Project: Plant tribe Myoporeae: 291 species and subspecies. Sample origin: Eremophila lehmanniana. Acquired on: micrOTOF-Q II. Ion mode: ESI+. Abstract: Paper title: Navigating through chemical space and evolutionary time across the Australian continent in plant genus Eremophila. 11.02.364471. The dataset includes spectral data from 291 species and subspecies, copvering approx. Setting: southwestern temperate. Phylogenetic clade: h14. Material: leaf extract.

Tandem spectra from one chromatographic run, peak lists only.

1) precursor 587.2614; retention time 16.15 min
(137.0589, 270)
(179.0695, 399)
(221.0800, 275)
(223.0602, 263)
(313.1799, 673)
(314.1828, 175)
(331.1895, 283)
(373.1975, 209)
(509.2520, 1000)
(510.2538, 356)

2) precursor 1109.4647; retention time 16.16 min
(147.0447, 213)
(537.2505, 119)
(538.2555, 45)
(555.2571, 1000)
(556.2613, 342)
(557.2651, 56)

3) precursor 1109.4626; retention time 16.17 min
(147.0434, 268)
(537.2472, 139)
(538.2475, 64)
(555.2549, 1000)
(556.2598, 314)
(557.2590, 94)

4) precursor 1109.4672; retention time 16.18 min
(147.0436, 186)
(537.2488, 113)
(555.2548, 1000)
(556.2595, 288)
(557.2594, 64)

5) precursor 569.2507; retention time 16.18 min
(147.0449, 1000)
(148.0470, 84)
(163.0399, 221)
(313.1803, 203)
(331.1854, 75)
(492.1944, 80)
(493.2185, 74)
(509.2423, 97)
(510.2445, 70)
(511.2496, 114)

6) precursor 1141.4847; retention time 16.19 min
(147.0449, 165)
(537.2522, 88)
(555.2562, 1000)
(556.2565, 372)
(557.2593, 48)

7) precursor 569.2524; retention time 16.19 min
(147.0432, 1000)
(163.0342, 156)
(179.0651, 58)
(203.0696, 61)
(221.0772, 57)
(313.1733, 247)
(314.1811, 62)
(314.2349, 57)
(493.2246, 120)
(509.2478, 127)

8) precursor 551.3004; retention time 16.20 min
(147.0435, 1000)
(203.0698, 56)
(221.0803, 143)
(313.1780, 256)
(314.1793, 43)
(314.2144, 44)
(331.1858, 123)
(373.1929, 58)
(455.2755, 92)
(473.2793, 69)

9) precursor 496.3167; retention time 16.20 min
(86.0940, 92)
(104.1064, 674)
(137.0586, 91)
(147.0419, 66)
(177.0609, 99)
(179.0715, 72)
(184.0720, 1000)
(193.0834, 81)
(301.1716, 111)
(478.3155, 66)

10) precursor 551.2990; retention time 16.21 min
(147.0439, 1000)
(203.0677, 113)
(221.0856, 128)
(313.1801, 480)
(314.1798, 127)
(331.1936, 207)
(455.2819, 137)
(456.2742, 95)
(473.2859, 149)
(474.2983, 66)

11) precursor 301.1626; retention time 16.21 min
(67.0534, 138)
(81.0699, 45)
(109.1014, 1000)
(110.1022, 95)
(143.0782, 51)
(175.0765, 70)
(175.1118, 70)
(193.0833, 177)
(216.1026, 49)
(217.0875, 47)

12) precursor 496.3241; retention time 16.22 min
(104.1062, 812)
(105.1079, 64)
(109.0987, 67)
(137.0560, 83)
(177.0506, 72)
(179.0754, 92)
(184.0724, 1000)
(185.0739, 67)
(313.2789, 65)
(478.3246, 89)

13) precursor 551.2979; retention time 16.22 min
(147.0439, 681)
(203.0709, 218)
(221.0800, 286)
(313.1781, 1000)
(314.1804, 231)
(331.1872, 375)
(332.1895, 147)
(455.2768, 224)
(473.2859, 373)
(474.2875, 148)

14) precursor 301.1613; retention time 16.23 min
(67.0536, 197)
(81.0684, 86)
(109.1016, 1000)
(110.1033, 147)
(147.0816, 47)
(175.0728, 70)
(193.0858, 175)
(217.0841, 60)

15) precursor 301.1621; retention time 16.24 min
(67.0538, 214)
(81.0693, 88)
(109.1014, 1000)
(110.1051, 89)
(175.0765, 68)
(193.0873, 138)

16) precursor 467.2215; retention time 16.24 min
(109.1007, 44)
(119.0466, 59)
(147.0441, 1000)
(148.0453, 108)
(165.0536, 142)
(193.0834, 65)
(301.1779, 122)
(302.1914, 77)
(303.1954, 112)

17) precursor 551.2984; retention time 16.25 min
(147.0446, 121)
(203.0705, 323)
(221.0807, 187)
(313.1781, 1000)
(314.1859, 197)
(331.1890, 349)
(332.1903, 109)
(455.2802, 312)
(473.2884, 276)
(474.2954, 95)

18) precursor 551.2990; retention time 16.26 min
(147.0422, 78)
(203.0686, 330)
(221.0795, 135)
(313.1784, 1000)
(314.1817, 195)
(331.1877, 372)
(332.1946, 100)
(455.2798, 211)
(473.2861, 315)
(474.2903, 113)

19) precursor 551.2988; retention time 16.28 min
(203.0704, 301)
(221.0807, 241)
(313.1792, 1000)
(314.1839, 242)
(331.1883, 356)
(332.1911, 102)
(455.2751, 262)
(456.2788, 88)
(473.2895, 360)
(474.2910, 95)

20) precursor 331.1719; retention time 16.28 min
(69.0685, 363)
(189.0552, 1000)
(203.0690, 499)
(207.0657, 476)
(215.0670, 174)
(221.0810, 238)
(229.0825, 464)
(247.0989, 264)
(257.1109, 199)
(313.1765, 382)

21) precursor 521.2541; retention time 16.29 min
(131.0693, 199)
(203.0683, 307)
(221.0819, 993)
(313.1783, 847)
(314.1793, 213)
(331.1914, 1000)
(332.1888, 235)
(373.1993, 524)
(443.2393, 598)
(485.2487, 220)

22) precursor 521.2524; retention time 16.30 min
(203.0708, 223)
(221.0805, 1000)
(257.1183, 192)
(313.1782, 993)
(314.1818, 214)
(331.1894, 966)
(373.2029, 675)
(391.2101, 216)
(443.2431, 568)
(485.2441, 213)

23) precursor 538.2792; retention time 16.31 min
(221.0811, 497)
(313.1756, 810)
(331.1898, 1000)
(332.1937, 258)
(373.2043, 445)
(391.2130, 269)
(443.2348, 811)
(444.2484, 356)
(485.2366, 373)
(503.2623, 484)

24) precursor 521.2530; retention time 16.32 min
(203.0697, 244)
(221.0778, 893)
(313.1786, 964)
(314.1811, 222)
(331.1885, 1000)
(332.1901, 291)
(373.1987, 593)
(391.2103, 193)
(443.2436, 568)
(485.2493, 193)

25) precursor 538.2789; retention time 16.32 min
(91.0517, 275)
(147.0792, 756)
(221.0823, 683)
(313.1790, 865)
(331.1889, 1000)
(373.2000, 606)
(391.2106, 255)
(443.2365, 975)
(485.2496, 383)
(503.2584, 439)

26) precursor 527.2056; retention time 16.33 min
(163.0383, 1000)
(164.0417, 116)
(303.1894, 48)
(329.1703, 146)
(330.1772, 48)
(347.1884, 70)
(381.0937, 46)
(509.2154, 773)
(510.2230, 315)
(511.2268, 74)

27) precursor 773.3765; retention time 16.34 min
(207.0623, 134)
(221.0796, 167)
(319.1828, 131)
(329.1753, 340)
(331.1885, 284)
(347.1847, 1000)
(348.1927, 236)
(349.1983, 207)
(391.2066, 295)
(409.2184, 152)

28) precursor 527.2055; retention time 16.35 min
(163.0387, 1000)
(164.0440, 117)
(319.1881, 47)
(329.1742, 147)
(347.1848, 75)
(381.0930, 53)
(509.2139, 931)
(510.2138, 341)
(511.2211, 44)

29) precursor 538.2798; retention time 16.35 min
(119.0854, 289)
(147.0791, 1000)
(221.0795, 586)
(313.1808, 508)
(331.1880, 831)
(373.1979, 432)
(443.2439, 695)
(444.2496, 270)
(485.2496, 402)
(503.2541, 365)

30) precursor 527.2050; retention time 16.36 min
(163.0385, 1000)
(164.0423, 105)
(319.1854, 54)
(329.1718, 193)
(330.1728, 41)
(347.1796, 69)
(381.1002, 61)
(509.2137, 958)
(510.2220, 271)
(511.2236, 79)

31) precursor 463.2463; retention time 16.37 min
(147.0438, 399)
(205.0842, 458)
(221.0796, 250)
(227.1340, 212)
(241.1593, 204)
(297.1830, 1000)
(313.1792, 301)
(315.1940, 380)
(357.2017, 363)
(375.2166, 240)

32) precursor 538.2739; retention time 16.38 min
(91.0532, 214)
(119.0850, 163)
(147.0792, 1000)
(221.0800, 371)
(313.1789, 331)
(331.1898, 408)
(373.2029, 241)
(443.2441, 488)
(444.2420, 181)
(503.2672, 177)

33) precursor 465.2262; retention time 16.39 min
(147.0451, 577)
(203.0711, 378)
(221.0817, 755)
(257.1170, 316)
(313.1782, 1000)
(319.1850, 365)
(331.1859, 525)
(373.2003, 497)
(387.2159, 910)
(388.2192, 310)

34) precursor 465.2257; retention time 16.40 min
(203.0698, 264)
(221.0789, 631)
(257.1169, 205)
(313.1792, 1000)
(314.1855, 167)
(319.1872, 175)
(331.1874, 482)
(373.1955, 432)
(374.2071, 145)
(387.2151, 556)

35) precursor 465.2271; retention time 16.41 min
(203.0699, 237)
(221.0808, 745)
(257.1154, 159)
(313.1774, 1000)
(314.1806, 232)
(331.1912, 461)
(373.1977, 424)
(387.2154, 668)
(388.2155, 197)
(391.2114, 189)

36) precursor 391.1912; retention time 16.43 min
(109.1009, 154)
(189.0533, 147)
(203.0692, 859)
(207.0667, 146)
(221.0800, 537)
(257.1180, 417)
(313.1775, 1000)
(314.1828, 202)
(331.1899, 287)
(373.2021, 140)

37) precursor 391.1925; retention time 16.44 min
(109.1006, 172)
(189.0516, 216)
(203.0701, 899)
(205.0875, 145)
(207.0629, 160)
(221.0819, 617)
(257.1190, 358)
(313.1792, 1000)
(314.1801, 218)
(331.1890, 326)

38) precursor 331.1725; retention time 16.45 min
(69.0709, 119)
(109.0996, 374)
(189.0550, 356)
(203.0700, 1000)
(204.0737, 128)
(207.0650, 195)
(221.0806, 429)
(257.1201, 83)
(313.1791, 761)
(314.1805, 195)

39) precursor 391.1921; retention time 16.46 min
(69.0694, 113)
(109.1009, 151)
(189.0537, 143)
(203.0696, 655)
(221.0813, 542)
(229.0837, 161)
(257.1174, 414)
(313.1779, 1000)
(314.1796, 172)
(331.1894, 223)

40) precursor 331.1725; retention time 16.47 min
(69.0687, 163)
(109.1005, 474)
(189.0542, 455)
(203.0693, 1000)
(204.0707, 168)
(207.0654, 172)
(221.0798, 533)
(229.0851, 166)
(313.1780, 744)
(314.1830, 172)

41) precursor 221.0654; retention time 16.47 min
(105.0683, 74)
(107.0836, 126)
(119.0822, 62)
(129.0717, 111)
(147.0760, 79)
(157.0615, 99)
(174.0314, 63)
(175.0745, 141)
(203.0694, 1000)
(204.0821, 107)

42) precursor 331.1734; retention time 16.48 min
(69.0706, 101)
(109.1004, 496)
(189.0541, 410)
(203.0709, 1000)
(204.0726, 141)
(207.0640, 207)
(221.0783, 678)
(229.0860, 176)
(313.1780, 946)
(314.1789, 193)

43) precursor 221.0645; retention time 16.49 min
(91.0553, 159)
(107.0562, 73)
(119.0869, 135)
(129.0745, 77)
(147.0804, 231)
(157.0605, 102)
(175.0719, 256)
(203.0707, 1000)
(203.1521, 85)
(204.0725, 152)

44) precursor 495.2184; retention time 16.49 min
(104.1071, 161)
(145.0239, 55)
(177.0560, 1000)
(178.0572, 81)
(184.0722, 151)
(193.0855, 73)
(195.0659, 59)
(231.1012, 45)
(301.1749, 143)
(495.2256, 81)

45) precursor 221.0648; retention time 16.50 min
(91.0521, 73)
(107.0841, 122)
(119.0860, 123)
(129.0687, 49)
(132.0512, 52)
(147.0812, 239)
(157.0626, 73)
(175.0757, 97)
(203.0709, 1000)
(204.0651, 69)

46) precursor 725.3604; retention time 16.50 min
(389.1459, 329)
(391.1163, 365)
(501.2361, 341)
(519.2389, 663)
(629.3566, 894)
(647.3526, 1000)
(648.3564, 443)
(665.3617, 608)
(707.3741, 992)
(708.3890, 537)

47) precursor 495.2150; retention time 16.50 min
(104.1081, 151)
(145.0292, 67)
(177.0544, 1000)
(178.0546, 73)
(184.0744, 113)
(193.0801, 55)
(195.0671, 54)
(217.0815, 52)
(301.1809, 91)
(303.1985, 49)

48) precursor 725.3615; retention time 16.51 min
(479.2074, 508)
(519.2369, 622)
(537.2400, 552)
(621.3709, 593)
(629.3535, 549)
(647.3796, 1000)
(648.3497, 536)
(665.3646, 423)
(707.3744, 817)
(708.3655, 413)

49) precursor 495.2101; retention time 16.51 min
(104.1047, 183)
(109.0997, 56)
(145.0323, 54)
(177.0553, 1000)
(178.0576, 123)
(184.0716, 209)
(193.0854, 147)
(195.0618, 77)
(231.0955, 61)
(301.1805, 219)

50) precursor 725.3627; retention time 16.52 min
(501.2242, 843)
(519.2269, 621)
(621.3685, 393)
(629.3473, 595)
(630.3531, 492)
(647.3527, 1000)
(648.3732, 614)
(665.3671, 486)
(666.3592, 412)
(707.3723, 775)

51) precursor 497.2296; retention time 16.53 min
(104.1073, 289)
(131.0494, 125)
(177.0553, 1000)
(178.0567, 152)
(179.0688, 86)
(184.0712, 466)
(195.0694, 120)
(217.0923, 83)
(301.1787, 119)
(303.1946, 90)

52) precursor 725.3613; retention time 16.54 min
(501.2116, 432)
(519.2371, 461)
(621.3832, 466)
(629.3780, 534)
(630.3326, 505)
(647.3495, 1000)
(648.3441, 549)
(707.3598, 583)
(707.4291, 461)
(708.3898, 568)

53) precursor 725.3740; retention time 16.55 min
(479.2021, 519)
(519.2538, 551)
(521.2418, 369)
(603.3700, 378)
(629.3456, 631)
(647.3527, 1000)
(665.4047, 986)
(707.3853, 771)
(707.4630, 421)
(708.3663, 378)

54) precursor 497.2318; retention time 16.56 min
(103.0633, 58)
(104.1076, 128)
(131.0486, 1000)
(132.0516, 184)
(177.0582, 284)
(184.0738, 236)
(203.0678, 60)
(221.0883, 74)
(313.1777, 123)
(331.1918, 71)

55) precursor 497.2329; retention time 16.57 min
(103.0525, 79)
(104.1053, 83)
(131.0480, 1000)
(132.0522, 164)
(177.0579, 75)
(184.0726, 152)
(203.0695, 75)
(221.0836, 139)
(313.1810, 95)
(331.1894, 138)

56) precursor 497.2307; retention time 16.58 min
(103.0555, 68)
(104.1080, 141)
(131.0486, 1000)
(132.0516, 114)
(177.0532, 53)
(184.0743, 116)
(221.0802, 112)
(313.1765, 81)
(331.1899, 145)
(332.1888, 48)

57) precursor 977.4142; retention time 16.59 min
(163.0417, 255)
(313.1785, 576)
(331.1899, 258)
(881.4037, 271)
(899.4078, 1000)
(900.4204, 527)
(917.4512, 204)
(959.4253, 508)
(960.4388, 276)
(977.4241, 235)

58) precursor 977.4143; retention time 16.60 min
(163.0367, 223)
(313.1754, 559)
(331.1899, 278)
(839.3991, 268)
(899.4276, 1000)
(900.4233, 560)
(901.4291, 186)
(959.4234, 632)
(960.4334, 421)
(977.4259, 266)

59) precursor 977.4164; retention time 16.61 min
(313.1792, 466)
(314.1800, 226)
(331.1895, 252)
(881.4213, 209)
(899.4224, 1000)
(900.4225, 483)
(901.4120, 272)
(917.4244, 189)
(959.4294, 522)
(960.4362, 349)

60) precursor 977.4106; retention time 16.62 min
(163.0389, 174)
(313.1780, 652)
(331.1887, 351)
(373.2036, 187)
(839.4017, 213)
(881.4121, 265)
(899.4193, 1000)
(900.4173, 521)
(959.4313, 600)
(960.4338, 380)
